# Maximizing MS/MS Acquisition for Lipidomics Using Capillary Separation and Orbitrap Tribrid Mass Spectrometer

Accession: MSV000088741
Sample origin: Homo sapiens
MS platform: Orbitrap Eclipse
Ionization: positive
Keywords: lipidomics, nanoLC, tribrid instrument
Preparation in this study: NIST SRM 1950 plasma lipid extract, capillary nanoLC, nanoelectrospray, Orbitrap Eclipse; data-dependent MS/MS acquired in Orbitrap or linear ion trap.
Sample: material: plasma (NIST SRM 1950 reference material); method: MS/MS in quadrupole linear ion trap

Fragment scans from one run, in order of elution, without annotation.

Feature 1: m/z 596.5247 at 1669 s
```text
    71.0681 = 6.7
    81.0180 = 9.7
    83.0210 = 7.1
    95.0100 = 16.3
    123.1601 = 11.0
    183.9610 = 6.6
    219.1581 = 7.5
    250.0750 = 17.6
    251.2400 = 8.2
    297.2930 = 30.9
    299.0490 = 31.0
    311.3351 = 37.4
    323.0530 = 13.0
    325.3300 = 11.6
    336.2910 = 6.6
    337.1120 = 19.6
    339.3340 = 100.0
    396.2730 = 11.0
    439.6960 = 9.4
    561.5411 = 79.9
    562.0801 = 13.7
    578.3750 = 12.1
```

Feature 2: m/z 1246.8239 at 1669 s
```text
    252.2410 = 9.5
    253.2650 = 3.9
    264.2620 = 100.0
    265.2860 = 41.5
    274.1030 = 11.0
    282.2570 = 12.7
    612.6940 = 4.3
    613.5861 = 8.2
    614.5410 = 4.9
    615.7490 = 8.9
    630.6710 = 6.4
    631.6990 = 7.9
    793.6860 = 4.1
    955.7330 = 5.5
```

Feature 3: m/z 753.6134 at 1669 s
```text
    79.0670 = 5.5
    80.9880 = 4.3
    88.1100 = 18.6
    95.0361 = 7.1
    97.0530 = 4.8
    107.0950 = 4.7
    119.0240 = 5.8
    146.9790 = 9.9
    184.0520 = 100.0
    184.9740 = 10.3
    186.1450 = 7.4
    361.2721 = 19.6
    362.2480 = 15.6
    387.2661 = 9.9
    388.2500 = 12.8
    390.2080 = 5.0
    391.2071 = 4.9
    568.5130 = 21.1
    627.4711 = 13.4
    692.4760 = 7.4
    751.5820 = 15.4
    752.0291 = 6.5
```

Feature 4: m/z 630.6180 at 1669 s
```text
    66.9810 = 4.8
    81.0810 = 6.6
    97.1230 = 4.6
    107.0210 = 4.1
    109.0980 = 4.3
    121.1210 = 4.5
    252.2160 = 8.7
    264.2930 = 100.0
    282.2510 = 19.4
    612.6370 = 3.4
```

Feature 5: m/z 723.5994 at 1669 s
```text
    81.0440 = 3.9
    83.0450 = 3.8
    86.0741 = 8.0
    95.0050 = 6.2
    146.9900 = 76.5
    183.7760 = 5.2
    184.0780 = 100.0
    185.0180 = 48.9
    186.1130 = 32.9
    187.1040 = 3.2
    445.2890 = 3.2
    495.2761 = 9.0
    499.2001 = 3.7
    540.5350 = 23.7
    551.3340 = 10.2
    577.5651 = 50.8
    599.5500 = 88.5
    607.4160 = 12.2
    608.4570 = 4.0
    663.4750 = 4.2
    664.4930 = 19.4
    667.7130 = 3.5
```

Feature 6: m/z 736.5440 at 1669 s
```text
    86.0420 = 3.6
    184.1000 = 100.0
    185.0891 = 29.8
    186.1280 = 12.8
    495.3310 = 14.9
    551.3431 = 20.3
    607.4020 = 17.1
    663.4440 = 9.7
    736.5550 = 12.0
```

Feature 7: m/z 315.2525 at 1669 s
```text
    54.9630 = 42.3
    56.9121 = 51.1
    71.0870 = 27.1
    81.1080 = 22.3
    83.0050 = 16.8
    90.9481 = 26.7
    95.0451 = 29.8
    102.0901 = 55.8
    109.0291 = 16.6
    111.0460 = 16.3
    121.0830 = 25.1
    122.1101 = 23.4
    123.0860 = 34.0
    139.0270 = 44.1
    139.9810 = 34.1
    159.0380 = 17.8
    176.0080 = 40.7
    203.0201 = 31.1
    204.0310 = 28.4
    216.0700 = 100.0
    227.0170 = 21.5
    260.2580 = 15.1
```

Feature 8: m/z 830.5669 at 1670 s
```text
    86.0650 = 10.4
    146.9751 = 8.8
    184.1040 = 100.0
    185.0680 = 13.6
    570.5771 = 6.4
    625.4240 = 3.1
    647.5710 = 46.3
    771.5541 = 21.2
```

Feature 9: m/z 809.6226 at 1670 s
```text
    86.0601 = 6.6
    146.9821 = 6.4
    184.1400 = 100.0
    185.0201 = 11.9
    604.5690 = 4.2
    626.5770 = 15.6
    750.6080 = 7.8
    809.6121 = 9.1
```

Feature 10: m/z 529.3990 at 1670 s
```text
    86.0410 = 7.4
    87.0470 = 3.1
    102.1101 = 6.2
    105.0660 = 21.1
    184.0401 = 100.0
    185.0880 = 21.3
    233.2701 = 4.4
    264.2371 = 17.4
    326.3290 = 3.5
    369.3330 = 16.5
    474.4040 = 4.9
    512.5090 = 21.9
    513.4030 = 6.3
```

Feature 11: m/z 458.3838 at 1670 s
```text
    56.9640 = 8.5
    71.0580 = 8.5
    88.1100 = 5.7
    88.9610 = 5.8
    100.0750 = 4.4
    109.0840 = 20.8
    119.0410 = 3.7
    127.1220 = 100.0
    132.9390 = 6.0
    139.0190 = 11.4
    153.1730 = 16.3
    165.1170 = 3.9
    181.0910 = 28.4
    185.0670 = 7.9
    189.1580 = 4.3
    199.0640 = 20.5
    203.1760 = 41.6
    308.2231 = 39.5
    315.1690 = 6.4
    346.2001 = 4.1
    401.2480 = 4.6
    402.0180 = 9.0
```

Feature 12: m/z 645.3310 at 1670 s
```text
    72.9330 = 8.6
    74.9550 = 8.6
    80.9860 = 7.3
    159.0741 = 40.4
    160.0680 = 13.0
    262.2930 = 11.6
    264.2810 = 6.0
    286.2061 = 6.5
    322.9271 = 6.8
    324.0750 = 11.2
    340.0650 = 12.8
    406.1330 = 15.2
    407.1510 = 11.0
    408.0960 = 18.9
    421.0050 = 5.8
    422.0410 = 7.9
    464.1681 = 27.3
    545.2001 = 10.0
    546.0220 = 37.6
    546.3621 = 53.6
    628.4481 = 100.0
    629.3251 = 6.1
```

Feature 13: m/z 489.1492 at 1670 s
```text
    72.9500 = 13.8
    95.0140 = 18.7
    101.9380 = 14.1
    105.0600 = 100.0
    119.1410 = 15.1
    123.0300 = 59.0
    148.9270 = 18.3
    151.0340 = 13.5
    284.8700 = 11.4
    321.2330 = 11.6
    326.3810 = 16.4
    335.1460 = 18.6
    339.0020 = 13.6
    377.1151 = 54.7
    383.1761 = 19.6
    400.9800 = 52.5
    411.1600 = 99.1
    412.3671 = 12.0
    419.0180 = 59.6
    433.2700 = 60.1
    444.0311 = 14.0
    471.4491 = 14.4
```

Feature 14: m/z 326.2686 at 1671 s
```text
    44.9110 = 10.5
    56.9380 = 37.2
    58.9390 = 100.0
    62.0220 = 18.9
    70.0190 = 13.0
    70.9770 = 36.1
    83.0500 = 8.1
    87.0301 = 7.4
    88.0480 = 50.0
    88.9860 = 9.7
    95.0470 = 20.6
    97.0390 = 14.0
    117.0921 = 7.3
    121.0750 = 39.8
    156.8840 = 7.1
    165.0020 = 22.8
    168.1630 = 8.1
    175.1420 = 14.7
    183.1470 = 32.1
    205.0441 = 7.1
    241.9510 = 43.3
    291.3021 = 7.8
```

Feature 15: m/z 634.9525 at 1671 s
```text
    384.6950 = 34.8
    399.4190 = 17.2
    399.8711 = 15.0
    401.0080 = 19.4
    428.9940 = 38.3
    442.8370 = 37.7
    443.6971 = 27.0
    456.7990 = 21.6
    470.6740 = 32.0
    471.0401 = 19.6
    484.8130 = 46.0
    485.6641 = 22.8
    498.7390 = 43.6
    499.9240 = 29.2
    511.7411 = 39.8
    512.8640 = 68.8
    527.6820 = 19.3
    528.0500 = 15.5
    538.8641 = 38.0
    554.9890 = 40.9
    581.2610 = 100.0
    620.8140 = 18.6
```

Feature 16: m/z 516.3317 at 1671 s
```text
    85.1191 = 5.9
    102.1180 = 100.0
    119.0321 = 17.9
    127.0371 = 7.4
    200.9920 = 3.2
    293.0570 = 5.3
    327.2160 = 7.3
    355.1980 = 23.9
    397.3120 = 3.1
    403.9760 = 3.8
    426.2601 = 7.2
    460.2060 = 12.0
    499.1811 = 3.8
```

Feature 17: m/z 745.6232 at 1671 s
```text
    86.0880 = 3.3
    184.0780 = 100.0
    185.0641 = 11.9
    604.5880 = 15.2
```

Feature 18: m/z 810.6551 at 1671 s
```text
    183.9330 = 100.0
```

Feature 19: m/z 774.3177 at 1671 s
```text
    86.1190 = 6.5
    146.9491 = 11.1
    184.0901 = 100.0
    185.0480 = 19.4
    186.0910 = 5.7
    314.2751 = 14.4
    315.3650 = 54.6
    316.3690 = 50.9
    385.1950 = 27.6
    392.2900 = 8.4
    426.8110 = 3.3
    468.9181 = 3.3
    510.8590 = 4.1
    571.6030 = 8.3
    593.5590 = 15.8
    606.0610 = 3.1
    717.5660 = 8.0
```

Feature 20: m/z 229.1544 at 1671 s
```text
    54.9540 = 6.3
    57.0451 = 4.3
    69.0530 = 15.8
    83.0020 = 3.6
    88.1220 = 5.9
    100.0421 = 100.0
    108.0300 = 3.9
    114.1251 = 11.7
    115.1401 = 6.0
    142.0900 = 3.2
    151.0251 = 3.4
    229.1560 = 52.9
```

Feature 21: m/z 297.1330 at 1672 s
```text
    54.9021 = 35.9
    56.9871 = 39.8
    68.9550 = 28.9
    71.0230 = 15.7
    72.9470 = 18.0
    80.9540 = 17.3
    83.0950 = 14.0
    85.0650 = 17.0
    90.9590 = 23.2
    93.1171 = 8.6
    95.0970 = 9.9
    97.1220 = 24.7
    109.0630 = 9.3
    121.1050 = 11.9
    133.0470 = 14.0
    139.0480 = 14.2
    225.0790 = 40.1
    225.9790 = 9.4
    227.0520 = 100.0
    228.9760 = 9.2
    280.9790 = 17.9
    282.9420 = 17.0
```

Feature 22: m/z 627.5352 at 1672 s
```text
    67.0141 = 6.6
    71.0820 = 8.3
    81.0740 = 10.0
    85.0571 = 8.1
    91.0790 = 9.6
    92.9940 = 7.1
    95.0451 = 16.4
    97.1081 = 6.7
    105.0751 = 5.5
    109.0810 = 10.2
    119.0440 = 6.9
    123.0850 = 5.6
    133.0680 = 7.0
    203.2211 = 7.0
    250.1110 = 5.5
    262.3200 = 100.0
    264.2390 = 8.4
    341.2090 = 14.0
    342.3240 = 31.7
    516.3330 = 9.8
    546.2930 = 6.0
    572.4730 = 11.4
```

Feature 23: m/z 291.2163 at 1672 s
```text
    57.0041 = 100.0
    59.0581 = 38.2
    70.9990 = 22.1
    82.9600 = 29.3
    89.0930 = 20.1
    104.9970 = 76.8
    109.1100 = 43.8
    111.0670 = 20.8
    121.0450 = 98.1
    123.0150 = 52.5
    135.0491 = 32.6
    146.9091 = 20.7
    148.9920 = 60.5
    157.0781 = 19.3
    161.1090 = 23.0
    175.2040 = 35.2
    189.2331 = 23.3
    190.8241 = 18.2
    197.0080 = 51.5
    203.1751 = 18.6
    243.1790 = 22.6
    249.1931 = 24.7
```

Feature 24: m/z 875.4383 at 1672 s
```text
    86.0720 = 10.3
    162.9321 = 5.7
    184.0430 = 100.0
    185.1391 = 17.6
    186.1951 = 4.3
    817.5440 = 12.5
```

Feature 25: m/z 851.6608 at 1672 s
```text
    86.0881 = 6.0
    184.0361 = 100.0
    185.0370 = 32.8
    186.0730 = 19.4
```

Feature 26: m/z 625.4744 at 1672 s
```text
    81.0721 = 4.5
    149.0130 = 9.2
    166.9770 = 9.8
    221.1240 = 30.0
    222.1310 = 15.4
    225.0791 = 31.4
    226.0500 = 15.6
    226.9531 = 4.5
    239.1240 = 43.3
    240.1281 = 20.2
    295.1410 = 16.0
    296.1030 = 21.1
    298.9601 = 9.0
    299.9160 = 14.1
    313.0721 = 9.3
    339.2740 = 8.0
    369.1291 = 9.0
    370.0661 = 14.8
    457.3611 = 15.2
    513.3720 = 94.3
    569.4600 = 100.0
    570.1670 = 6.3
```

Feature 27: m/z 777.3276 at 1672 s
```text
    86.0970 = 10.6
    91.1100 = 4.3
    95.1081 = 4.2
    146.9970 = 13.9
    184.0181 = 100.0
    184.9690 = 24.6
    185.9510 = 7.7
    314.2430 = 6.4
    315.3200 = 7.3
    316.3620 = 18.3
    317.3900 = 18.6
    385.2841 = 27.9
    386.2590 = 29.4
    392.3250 = 10.7
    393.3091 = 11.2
    469.9661 = 5.3
    511.9701 = 9.7
    572.4941 = 5.2
    593.7980 = 4.1
    594.5411 = 9.4
    718.5660 = 7.6
    760.4250 = 13.9
```

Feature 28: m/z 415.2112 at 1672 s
```text
    56.9600 = 4.9
    68.9661 = 3.6
    72.9720 = 4.0
    90.9610 = 5.4
    111.1150 = 4.2
    120.1200 = 100.0
    129.0241 = 10.6
    135.0060 = 5.1
    136.1390 = 3.8
    150.9600 = 5.0
    152.0450 = 3.1
    177.0560 = 6.4
    202.0670 = 5.9
    216.2600 = 5.9
    344.9270 = 7.2
    345.9990 = 14.1
    398.2520 = 3.7
```

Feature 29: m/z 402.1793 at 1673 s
```text
    91.0180 = 17.9
    99.0191 = 100.0
    99.9871 = 31.5
    128.9910 = 9.5
    148.9910 = 14.8
    149.9431 = 8.3
    156.8340 = 8.2
    167.0270 = 18.4
    171.0941 = 30.3
    185.1261 = 9.2
    221.0891 = 25.5
    222.0851 = 41.0
    225.0020 = 63.6
    226.0220 = 60.2
    239.1651 = 28.6
    240.1060 = 43.3
    295.1641 = 9.2
    296.1360 = 47.4
    299.0650 = 8.1
    300.0430 = 23.6
    313.9270 = 9.8
    314.3800 = 12.4
```

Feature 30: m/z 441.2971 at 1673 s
```text
    57.0190 = 4.6
    83.0510 = 3.7
    95.1080 = 3.7
    99.0390 = 100.0
    127.0891 = 3.3
    159.0591 = 6.6
    181.0171 = 3.4
    202.0361 = 3.3
    265.2790 = 3.5
    328.1390 = 8.3
    329.0481 = 12.1
    352.1641 = 29.6
    381.3060 = 6.7
    384.2390 = 5.9
    385.2390 = 19.5
```
